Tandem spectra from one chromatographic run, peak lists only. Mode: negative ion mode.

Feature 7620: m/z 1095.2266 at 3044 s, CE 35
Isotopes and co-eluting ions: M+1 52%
1077.168/47.3,1076.460/51.7,1065.245/24.1,1050.281/9.5,1049.451/16.7,1047.595/10.3,1046.618/20.3,981.522/9.6,951.494/5.6,950.222/6.5,919.606/100.0,918.174/10.4,909.349/20.3,881.532/6.9,788.330/13.1,746.329/29.9,745.341/10.8,687.689/5.6,618.560/20.6,549.382/8.7,545.048/4.5,521.456/5.8

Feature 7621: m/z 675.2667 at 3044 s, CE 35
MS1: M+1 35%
643.288/100.0,631.317/2.0,599.339/49.3,557.377/1.5

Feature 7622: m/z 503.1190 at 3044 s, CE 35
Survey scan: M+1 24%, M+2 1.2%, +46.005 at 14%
489.227/8.3,488.180/100.0,457.310/1.2,443.265/1.0,341.175/2.3,313.253/1.0,300.153/1.2,299.141/22.6,298.114/8.8,297.109/2.4,284.050/4.7,283.038/2.3

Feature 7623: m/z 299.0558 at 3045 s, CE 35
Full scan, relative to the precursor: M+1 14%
284.077/100.0

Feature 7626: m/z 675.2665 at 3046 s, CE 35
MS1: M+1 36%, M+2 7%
643.286/100.0,631.432/1.5,599.343/51.1,581.243/1.2,557.472/1.6

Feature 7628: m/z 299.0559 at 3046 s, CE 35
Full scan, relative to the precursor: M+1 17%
285.136/1.0,284.061/100.0

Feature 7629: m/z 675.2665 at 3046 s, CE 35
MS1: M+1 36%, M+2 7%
644.282/100.0,643.322/89.1,600.338/52.7,599.343/42.1,558.320/1.7,557.312/1.2

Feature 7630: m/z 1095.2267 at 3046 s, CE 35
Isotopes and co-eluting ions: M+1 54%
1078.414/48.8,1077.688/100.0,1068.081/18.4,1066.376/9.2,1053.332/25.0,1052.676/34.7,1051.494/5.9,1042.578/29.7,919.526/58.0,850.639/10.7,808.398/12.1,746.438/7.8,741.184/5.7,705.484/12.6,674.169/9.5,663.633/19.1,617.767/7.8,588.183/7.6,545.136/10.2,477.093/13.3,473.094/8.6,417.201/7.3

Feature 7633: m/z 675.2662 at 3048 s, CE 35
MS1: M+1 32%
644.360/100.0,643.295/70.6,632.431/1.0,600.381/48.9,599.391/31.6

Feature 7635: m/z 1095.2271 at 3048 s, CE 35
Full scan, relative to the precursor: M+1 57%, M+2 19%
1078.342/100.0,1077.674/13.6,1051.638/62.8,1036.919/14.7,1010.528/10.1,1009.564/39.5,1008.060/26.3,975.194/11.0,920.759/64.8,919.674/85.9,903.561/12.5,902.474/30.9,899.461/30.7,856.831/16.6,808.402/10.0,698.166/11.7,696.465/21.3,689.278/12.7,677.557/13.9,549.619/12.9,519.516/33.4,503.163/13.9

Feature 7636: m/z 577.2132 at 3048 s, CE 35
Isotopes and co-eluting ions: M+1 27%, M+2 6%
559.846/8.6,549.490/13.1,540.421/3.5,535.308/100.0,533.325/11.8,531.210/7.0,517.258/56.7,515.515/3.8,485.247/2.8,461.248/2.1,445.406/14.2,444.664/1.9,427.313/1.9,423.304/2.1,403.185/4.4,401.310/1.7,355.352/4.1,316.855/2.2,301.286/5.1,299.286/4.4,241.089/36.9,221.020/2.8

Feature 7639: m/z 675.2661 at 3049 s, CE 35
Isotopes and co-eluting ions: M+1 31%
644.275/70.3,643.285/100.0,600.352/36.8,599.363/40.9,558.289/1.1,557.315/1.2

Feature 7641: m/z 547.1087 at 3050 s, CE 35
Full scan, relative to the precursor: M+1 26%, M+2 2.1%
530.556/25.0,529.471/29.2,511.425/28.8,504.178/41.9,490.435/13.2,487.312/24.9,472.341/13.1,459.411/17.8,428.366/15.7,426.905/16.1,385.294/25.2,325.106/69.8,319.349/13.0,300.315/33.3,299.173/23.7,281.938/9.7,262.971/56.5,242.208/19.9,241.149/100.0,213.191/28.1,203.110/22.9,199.100/68.6

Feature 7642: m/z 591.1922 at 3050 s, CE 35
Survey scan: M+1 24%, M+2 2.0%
573.427/54.7,572.366/64.6,563.310/14.9,555.740/14.9,549.217/47.3,548.404/11.2,547.298/17.8,546.607/10.8,545.472/21.1,533.391/13.1,529.007/25.7,515.576/22.6,505.370/22.8,499.273/24.0,475.539/12.2,457.180/11.9,445.205/100.0,424.404/12.3,415.310/47.4,271.058/13.3,270.168/45.8,269.162/21.1

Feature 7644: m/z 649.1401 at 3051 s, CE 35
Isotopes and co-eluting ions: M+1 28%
631.297/53.9,630.180/74.3,618.520/11.6,616.381/100.0,613.432/31.2,605.784/7.1,605.015/11.9,598.265/32.2,589.399/9.0,588.491/10.2,586.489/13.2,572.554/13.6,554.211/14.5,546.813/7.9,545.390/4.5,521.619/4.6,516.545/4.6,508.286/5.2,487.331/33.5,473.321/83.0,472.360/37.1,463.467/8.6

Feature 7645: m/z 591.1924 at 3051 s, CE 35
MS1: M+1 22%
575.824/45.3,573.328/60.1,571.637/14.1,549.318/94.7,548.182/35.9,547.404/39.2,545.207/16.8,518.705/17.4,511.784/13.0,499.048/25.3,445.107/100.0,429.266/19.8,427.402/33.3,415.410/30.3,333.661/18.7,296.143/15.8,291.000/18.6,270.001/25.6,269.065/49.5,256.197/20.6,252.219/16.6,251.184/31.3

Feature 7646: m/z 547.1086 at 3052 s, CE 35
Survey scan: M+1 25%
529.524/43.1,512.508/9.1,511.288/18.8,505.216/18.4,504.226/58.6,487.445/20.6,470.234/9.6,459.304/11.0,427.325/15.6,385.197/30.4,326.397/23.4,325.082/13.2,308.011/11.7,307.169/17.4,279.259/9.3,269.293/8.1,263.025/9.7,242.294/12.6,241.102/60.3,220.804/11.0,204.173/20.6,198.982/100.0

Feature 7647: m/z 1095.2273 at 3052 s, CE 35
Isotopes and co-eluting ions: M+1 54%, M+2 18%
1078.329/61.7,1077.373/16.2,1067.120/8.4,1065.092/12.1,1052.483/23.3,1051.698/32.9,1029.361/10.6,921.592/26.1,920.390/36.6,919.498/100.0,865.417/7.9,783.541/10.6,759.477/7.0,755.733/13.4,712.627/12.3,701.586/7.3,659.510/8.7,617.232/8.7,563.229/25.5,513.541/11.6,505.373/9.6,337.182/8.4

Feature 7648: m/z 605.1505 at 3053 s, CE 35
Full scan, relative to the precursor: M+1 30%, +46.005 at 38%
563.215/53.0,545.209/23.7,473.210/30.0,455.096/2.5,443.266/5.3,311.183/4.1,269.032/100.0

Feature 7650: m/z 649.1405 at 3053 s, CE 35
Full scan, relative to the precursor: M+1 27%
631.434/62.8,630.311/80.4,618.426/18.2,617.289/8.0,616.331/66.5,605.316/7.5,604.345/11.2,589.481/9.6,587.496/19.1,586.684/11.9,569.181/7.3,568.255/6.0,561.406/15.6,554.532/14.1,522.256/7.6,521.139/10.2,487.327/13.8,473.474/100.0,472.391/94.0,471.476/22.0,448.017/13.1,341.711/7.2

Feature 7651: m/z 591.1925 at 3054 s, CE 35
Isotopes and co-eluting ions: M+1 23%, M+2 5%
576.251/18.3,573.392/23.9,563.476/38.4,549.184/20.3,548.434/57.7,547.425/25.6,546.394/24.5,531.681/28.7,531.073/27.5,519.124/35.1,502.583/17.4,499.354/22.6,477.202/24.2,474.331/29.0,473.204/19.1,445.199/100.0,433.454/26.7,423.478/21.1,415.268/36.0,271.152/55.0,270.275/21.0,269.119/57.1

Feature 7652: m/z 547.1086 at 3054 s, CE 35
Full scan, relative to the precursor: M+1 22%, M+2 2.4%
539.072/14.5,530.399/14.7,511.412/10.3,488.381/10.4,469.192/18.4,458.873/15.1,428.300/13.8,427.108/28.1,386.196/45.1,385.158/42.1,326.132/35.0,325.220/58.1,308.002/11.9,295.121/9.7,263.074/20.1,242.164/70.9,241.105/81.2,220.955/10.0,202.991/12.0,200.146/33.4,199.101/100.0,155.059/12.5

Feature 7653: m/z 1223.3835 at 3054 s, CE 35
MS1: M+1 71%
1204.392/91.6,1192.624/13.5,1179.325/95.8,1161.484/33.3,1148.452/41.4,1134.462/40.5,1120.053/51.2,799.495/34.7,761.676/100.0,699.586/22.6,698.288/44.1,564.162/56.5

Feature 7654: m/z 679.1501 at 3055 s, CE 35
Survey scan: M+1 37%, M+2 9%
661.547/22.2,660.321/5.7,649.408/8.4,647.388/9.9,646.240/100.0,644.384/4.6,643.470/1.9,635.277/77.1,634.267/60.6,633.218/4.7,619.542/3.9,618.270/5.4,616.243/2.3,603.454/9.4,602.402/31.0,601.588/6.0,600.392/6.4,587.240/2.3,560.466/1.8,503.455/11.4,467.454/2.3,361.120/4.5

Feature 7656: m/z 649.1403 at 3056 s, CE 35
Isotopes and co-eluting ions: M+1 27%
631.438/46.5,630.256/71.8,626.213/17.0,618.251/8.7,616.478/80.8,613.269/14.7,612.234/8.2,605.318/12.6,586.632/9.1,573.450/11.9,570.746/18.5,544.369/6.3,531.569/10.6,515.683/10.7,505.336/10.9,473.484/93.0,472.273/100.0,471.412/39.6,455.388/7.6,454.475/9.4,417.159/10.0,379.298/7.8

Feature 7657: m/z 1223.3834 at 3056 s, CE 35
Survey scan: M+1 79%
1205.850/40.4,1204.512/93.7,1201.065/10.4,1186.797/29.8,1178.514/26.7,1092.846/9.1,1078.173/7.2,1048.195/100.0,835.617/10.4,719.628/6.7,712.813/4.2,681.243/58.4,675.245/24.5,617.141/5.5

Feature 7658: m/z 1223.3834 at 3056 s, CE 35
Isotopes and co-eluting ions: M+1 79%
1190.449/2.4,1179.447/12.7,1169.492/3.0,1146.933/2.9,1136.094/4.3,1134.831/4.3,1086.288/4.2,1061.005/2.8,1052.009/2.8,895.614/2.7,675.237/100.0,644.507/1.5,643.779/16.5,643.176/12.7,601.414/2.0,599.384/9.2,581.451/3.7,571.460/2.4,569.367/3.4,547.103/5.7,541.309/1.9,374.432/3.4

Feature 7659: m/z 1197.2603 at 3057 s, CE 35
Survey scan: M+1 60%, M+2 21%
1178.543/21.3,1167.842/37.6,1164.596/46.9,1153.230/37.9,1152.551/48.9,1150.162/100.0,1110.789/25.2,1048.429/35.4,888.621/32.0,763.240/17.8,714.531/11.7,638.239/53.6

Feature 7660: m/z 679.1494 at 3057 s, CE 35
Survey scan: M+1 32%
661.253/27.1,660.239/6.9,649.490/7.1,647.423/7.4,646.351/100.0,645.313/14.1,643.528/3.2,635.291/35.2,634.213/85.2,633.163/7.0,619.451/8.6,618.307/11.3,603.619/5.3,602.467/32.4,601.489/9.5,600.596/4.7,599.641/4.7,543.492/3.7,503.393/10.5,361.170/6.4,347.429/3.0,337.130/4.7

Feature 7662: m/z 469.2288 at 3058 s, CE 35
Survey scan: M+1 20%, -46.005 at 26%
425.447/1.6,423.305/100.0,325.130/3.7

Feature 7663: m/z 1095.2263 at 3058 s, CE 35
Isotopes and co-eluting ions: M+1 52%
1078.993/26.1,1077.672/15.0,1065.663/17.9,1064.562/9.1,1053.318/44.5,1052.492/98.9,1034.344/12.3,1010.500/9.1,921.516/36.0,920.477/100.0,919.287/17.3,754.457/19.7,729.630/22.1,697.557/22.0,600.028/16.0,547.959/26.6,546.669/9.3,520.973/15.7,502.691/22.8,497.126/12.0,464.419/22.1,362.062/10.3

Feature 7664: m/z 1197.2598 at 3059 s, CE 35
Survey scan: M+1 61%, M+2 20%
1175.968/60.7,1155.213/22.4,1138.680/63.9,1134.691/86.7,1131.499/48.3,1111.035/22.4,1109.160/45.8,1106.588/75.1,1103.063/69.5,1073.328/28.6,902.329/99.6,730.450/34.9,725.477/61.4,649.635/55.9,633.099/20.6,626.413/91.3,605.656/51.6,588.986/100.0,560.312/53.1,391.342/33.7

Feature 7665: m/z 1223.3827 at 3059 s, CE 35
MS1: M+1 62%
1186.297/16.4,1178.947/70.5,1177.682/10.6,1137.306/42.8,1077.479/12.8,871.295/8.2,761.948/14.5,755.553/28.0,675.295/25.2,659.412/41.6,591.294/100.0

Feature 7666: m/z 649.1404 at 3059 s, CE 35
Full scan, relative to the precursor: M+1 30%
632.369/52.2,631.313/43.7,620.792/4.7,617.538/3.9,613.776/11.7,607.239/5.5,605.633/7.1,599.436/11.2,590.625/8.6,589.269/19.5,587.645/11.2,570.437/6.5,518.494/9.1,500.525/5.1,488.773/5.0,487.350/6.7,474.381/15.2,473.409/100.0,472.255/12.7,471.258/10.8,469.463/4.2,461.388/6.2

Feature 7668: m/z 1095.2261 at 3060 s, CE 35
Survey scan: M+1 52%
1079.568/79.5,1069.337/7.6,1065.659/32.8,1053.553/30.0,1052.516/25.7,1039.561/20.3,1011.486/9.4,1010.479/11.6,976.465/6.2,961.199/41.3,921.802/26.9,920.829/100.0,759.606/9.1,662.544/29.1,643.252/16.3,596.545/13.5,417.221/7.4,415.165/8.1,387.460/19.6

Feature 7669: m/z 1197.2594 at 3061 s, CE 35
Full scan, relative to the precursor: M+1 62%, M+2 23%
1163.141/63.4,1153.427/46.3,1137.686/46.4,1136.264/18.8,1108.895/43.8,1108.235/51.9,1073.972/100.0,1049.263/11.2,1005.427/31.1,1002.481/35.4,998.996/57.5,877.424/36.5,857.722/52.6,765.529/11.8,682.054/12.2,677.769/35.3,649.451/33.0,589.866/22.8,443.485/43.9

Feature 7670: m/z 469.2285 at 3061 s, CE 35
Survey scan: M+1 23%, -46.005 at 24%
423.248/100.0,325.100/1.7

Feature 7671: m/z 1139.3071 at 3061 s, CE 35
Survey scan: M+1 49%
1121.651/21.6,1120.832/35.4,1119.457/15.5,1079.466/77.3,1043.051/24.5,1019.626/25.8,1009.569/44.1,963.317/25.2,962.022/72.5,866.735/18.5,843.562/100.0,779.063/27.5,646.877/18.7,591.362/37.5,563.488/12.6,518.408/15.9

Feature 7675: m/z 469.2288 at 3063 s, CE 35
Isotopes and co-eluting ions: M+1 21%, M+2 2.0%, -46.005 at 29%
423.265/100.0,325.193/1.8

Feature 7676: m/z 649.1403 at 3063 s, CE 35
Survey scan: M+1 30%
632.346/37.7,631.356/46.8,613.965/9.0,590.747/11.5,589.588/13.3,588.250/5.2,587.190/5.5,528.445/9.3,508.313/4.6,505.288/5.7,474.261/10.2,473.443/100.0,472.217/18.7,463.996/9.3,455.260/6.2,404.082/5.1,355.252/4.5,343.341/10.0,335.920/4.5,334.961/5.7,313.386/10.3,300.852/4.7

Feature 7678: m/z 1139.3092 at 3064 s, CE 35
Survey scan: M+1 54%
1106.465/36.9,1102.348/13.4,1094.712/100.0,1091.210/29.3,1078.383/58.4,1073.452/25.3,961.497/32.1,889.016/13.2,780.367/6.8,533.856/9.7,501.397/15.7,499.468/38.3

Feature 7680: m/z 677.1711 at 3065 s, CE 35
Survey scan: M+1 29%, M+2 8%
659.329/1.2,645.340/6.2,644.308/22.1,633.247/100.0,617.337/1.4,601.453/2.1,600.378/8.5,599.692/2.2,591.323/4.5

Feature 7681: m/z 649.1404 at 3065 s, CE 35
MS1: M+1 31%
632.519/72.8,631.374/100.0,617.584/8.4,614.630/6.0,613.360/7.4,607.068/5.3,606.392/17.0,605.597/10.9,590.526/18.9,589.261/11.4,587.580/31.5,548.042/5.3,490.416/6.9,487.753/7.3,473.329/59.0,472.468/14.9,471.380/12.7,470.728/11.7,469.162/5.6,461.529/7.3,404.225/5.4,292.289/5.5

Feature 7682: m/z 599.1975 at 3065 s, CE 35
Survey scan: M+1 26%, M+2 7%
581.398/10.7,563.278/2.0,556.119/1.1,555.293/100.0,539.315/1.3,523.234/2.2,467.082/1.1,423.411/1.4,422.470/1.1,417.208/8.3,399.258/72.5,373.220/4.7,285.154/9.4,241.110/1.4,199.111/19.5

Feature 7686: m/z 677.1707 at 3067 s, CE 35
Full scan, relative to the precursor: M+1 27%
659.333/2.0,645.383/4.1,644.248/14.1,633.256/100.0,617.258/1.5,601.398/1.0,600.342/5.8,591.317/4.4,487.298/1.4

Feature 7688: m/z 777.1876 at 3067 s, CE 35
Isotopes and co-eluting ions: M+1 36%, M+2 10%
733.238/100.0

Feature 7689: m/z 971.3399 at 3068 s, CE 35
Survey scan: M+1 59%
953.268/32.4,952.425/100.0,927.278/74.5,926.301/53.9,925.290/44.5,912.597/27.7,890.380/22.0,885.145/24.0,883.281/36.4,832.431/23.1,826.679/24.4,812.316/30.0,794.764/23.8,779.190/28.2,747.511/24.7,722.394/29.4,707.346/21.4,653.404/41.0,599.245/29.3,563.210/19.6,493.741/32.8,491.287/27.8

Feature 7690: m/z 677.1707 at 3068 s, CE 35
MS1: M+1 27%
661.487/12.7,660.326/5.4,649.454/5.5,647.258/1.7,646.325/9.6,645.513/2.9,636.216/2.0,635.289/41.4,634.321/100.0,633.510/12.1,619.450/4.1,618.409/5.4,602.211/7.2,599.421/1.5,593.327/2.0,512.965/1.8,503.469/10.2,487.253/1.9,485.516/2.4,347.287/1.6,341.211/1.7,334.957/1.9

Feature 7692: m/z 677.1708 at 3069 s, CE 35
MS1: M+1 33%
659.253/2.2,645.415/2.9,644.287/10.7,633.220/100.0,600.400/4.8,591.237/2.6,487.234/1.1

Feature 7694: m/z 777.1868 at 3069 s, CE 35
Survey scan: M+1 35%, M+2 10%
758.364/1.1,733.197/100.0

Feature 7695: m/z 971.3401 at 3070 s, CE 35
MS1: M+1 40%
953.427/30.4,952.610/15.8,931.366/16.3,927.330/100.0,926.610/15.4,925.112/20.2,923.658/32.7,907.901/13.7,898.635/12.0,885.178/40.5,883.173/31.2,827.778/12.0,826.716/15.0,809.282/11.4,799.613/13.5,794.189/12.7,731.894/18.2,701.693/25.6,675.335/9.3,563.304/27.6,488.345/10.6,417.197/14.6

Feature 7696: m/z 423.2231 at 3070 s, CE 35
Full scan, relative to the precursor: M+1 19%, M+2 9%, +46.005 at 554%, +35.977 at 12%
293.098/1.3,291.193/100.0,233.145/2.2,160.953/9.6,131.037/1.1,125.007/1.1

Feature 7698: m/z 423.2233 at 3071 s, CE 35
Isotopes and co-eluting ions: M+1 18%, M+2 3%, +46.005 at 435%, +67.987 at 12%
293.081/1.5,291.252/100.0,233.143/1.2,161.022/11.4

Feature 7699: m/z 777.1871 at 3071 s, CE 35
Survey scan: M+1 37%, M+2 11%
758.227/1.4,733.273/100.0

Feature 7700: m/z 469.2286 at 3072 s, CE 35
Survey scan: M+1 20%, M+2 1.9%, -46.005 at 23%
452.280/1.9,424.272/100.0,423.243/50.8,325.212/1.4

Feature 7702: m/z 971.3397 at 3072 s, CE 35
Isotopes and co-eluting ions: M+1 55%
952.333/22.1,935.303/21.5,927.271/100.0,926.439/23.1,925.399/19.4,878.961/11.3,869.614/12.8,826.633/16.0,825.458/18.0,809.354/19.8,807.185/17.7,794.897/13.2,781.138/20.4,773.326/11.4,688.232/12.9,684.742/16.2,632.302/21.9,565.421/11.6,543.375/16.7,534.267/25.2,531.447/12.8,511.533/14.9

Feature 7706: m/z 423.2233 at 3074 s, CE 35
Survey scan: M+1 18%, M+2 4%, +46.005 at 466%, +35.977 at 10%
293.021/1.6,291.212/100.0,233.206/2.4,160.910/9.6

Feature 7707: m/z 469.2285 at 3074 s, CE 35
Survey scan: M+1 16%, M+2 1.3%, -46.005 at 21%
425.763/1.9,424.282/100.0,423.412/44.7,326.222/1.7

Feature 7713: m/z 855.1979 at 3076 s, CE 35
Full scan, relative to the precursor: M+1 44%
837.410/14.8,819.567/9.8,811.232/83.3,810.206/100.0,809.138/16.7,767.509/10.8,766.314/22.0,765.600/12.1,748.191/13.0,699.334/48.5,692.928/8.4,690.210/8.3,681.242/23.3,678.465/10.4,664.484/9.4,638.059/8.2,621.032/8.6,591.310/25.2,585.682/11.2,582.237/7.4,562.502/7.8,547.419/9.7

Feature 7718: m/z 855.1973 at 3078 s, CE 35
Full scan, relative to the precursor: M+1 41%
837.481/6.3,836.510/7.5,822.288/14.9,818.811/14.8,811.430/100.0,810.379/63.2,794.325/20.8,793.489/7.7,769.622/24.3,767.958/6.0,766.495/7.6,699.367/23.5,681.395/26.2,679.414/11.4,678.145/7.5,677.256/16.8,663.109/22.0,591.327/16.6,579.418/6.3,506.266/5.9,463.133/6.9,457.009/7.8

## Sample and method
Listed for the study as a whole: Petroselinum crispum, blank sample
MS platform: LTQ-FT (Thermo Fisher Scientific)
This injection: tissue: shoot; organism: Petroselinum crispum; cultivar: Paramount; treatment: cultivation shelf grown
Study: LC-MS analysis of parsley
Accession: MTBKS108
